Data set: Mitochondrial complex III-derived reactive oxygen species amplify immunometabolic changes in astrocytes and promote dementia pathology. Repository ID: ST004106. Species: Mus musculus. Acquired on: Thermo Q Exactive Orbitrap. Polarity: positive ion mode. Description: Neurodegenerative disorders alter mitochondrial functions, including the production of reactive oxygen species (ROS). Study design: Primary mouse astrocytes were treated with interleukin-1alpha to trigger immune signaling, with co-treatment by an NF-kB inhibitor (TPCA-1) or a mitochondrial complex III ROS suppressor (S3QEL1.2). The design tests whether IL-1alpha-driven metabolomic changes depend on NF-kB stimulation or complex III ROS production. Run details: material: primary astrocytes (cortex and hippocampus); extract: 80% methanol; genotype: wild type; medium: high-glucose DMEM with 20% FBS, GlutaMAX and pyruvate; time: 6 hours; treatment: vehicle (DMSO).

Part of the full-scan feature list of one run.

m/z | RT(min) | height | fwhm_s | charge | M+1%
262.977 | 8.66 | 4.6e4 | 15 | - | -
106.086 | 8.66 | 4.1e4 | 38 | - | -
181.031 | 8.68 | 7.1e4 | 17 | - | -
269.010 | 8.68 | 6.7e4 | 21 | - | -
330.973 | 8.68 | 6.5e4 | 14 | - | -
433.009 | 8.68 | 5.3e4 | 16 | - | -
181.014 | 8.68 | 4.1e4 | 29 | - | -
247.003 | 8.70 | 3.3e5 | 20 | 1 | 15
155.045 | 8.70 | 9.6e4 | 16 | - | -
329.006 | 8.70 | 8.9e4 | 21 | - | -
389.015 | 8.70 | 7.9e4 | 16 | 1 | 41
128.070 | 8.73 | 1.3e5 | 26 | - | -
196.097 | 8.73 | 7.6e4 | 14 | - | -
128.953 | 8.73 | 5.8e4 | 15 | - | -
189.123 | 8.75 | 1.9e5 | 11 | - | -
146.081 | 8.77 | 2.6e5 | 15 | - | -
369.213 | 8.77 | 2.1e5 | 15 | 1 | 16
171.076 | 8.77 | 4.2e4 | 21 | - | -
176.164 | 8.77 | 3.9e4 | 5 | - | -
367.046 | 8.79 | 6.8e4 | 12 | - | -
368.056 | 8.79 | 6.2e4 | 10 | - | -
189.087 | 8.81 | 4.8e5 | 14 | 1 | 11
182.048 | 8.81 | 4.0e5 | 18 | 1 | 6
134.081 | 8.81 | 2.2e5 | 11 | - | -
427.054 | 8.81 | 1.5e5 | 31 | 1 | 40
163.109 | 8.81 | 1.4e5 | 10 | - | -
130.050 | 8.81 | 1.2e5 | 21 | - | -
260.196 | 8.81 | 1.0e5 | 12 | - | -
172.060 | 8.81 | 8.2e4 | 11 | - | -
487.062 | 8.81 | 5.3e4 | 7 | - | -
327.007 | 8.81 | 4.3e4 | 36 | - | -
285.042 | 8.83 | 4.4e5 | 29 | 1 | 19
211.069 | 8.83 | 2.2e5 | 11 | - | -
184.094 | 8.83 | 1.3e5 | 10 | - | -
390.036 | 8.83 | 9.3e4 | 28 | - | -
549.062 | 8.83 | 6.2e4 | 15 | - | -
384.080 | 8.83 | 5.8e4 | 6 | - | -
328.082 | 8.83 | 5.6e4 | 9 | - | -
385.043 | 8.83 | 4.6e4 | 12 | - | -
199.180 | 8.83 | 4.2e4 | 53 | - | -
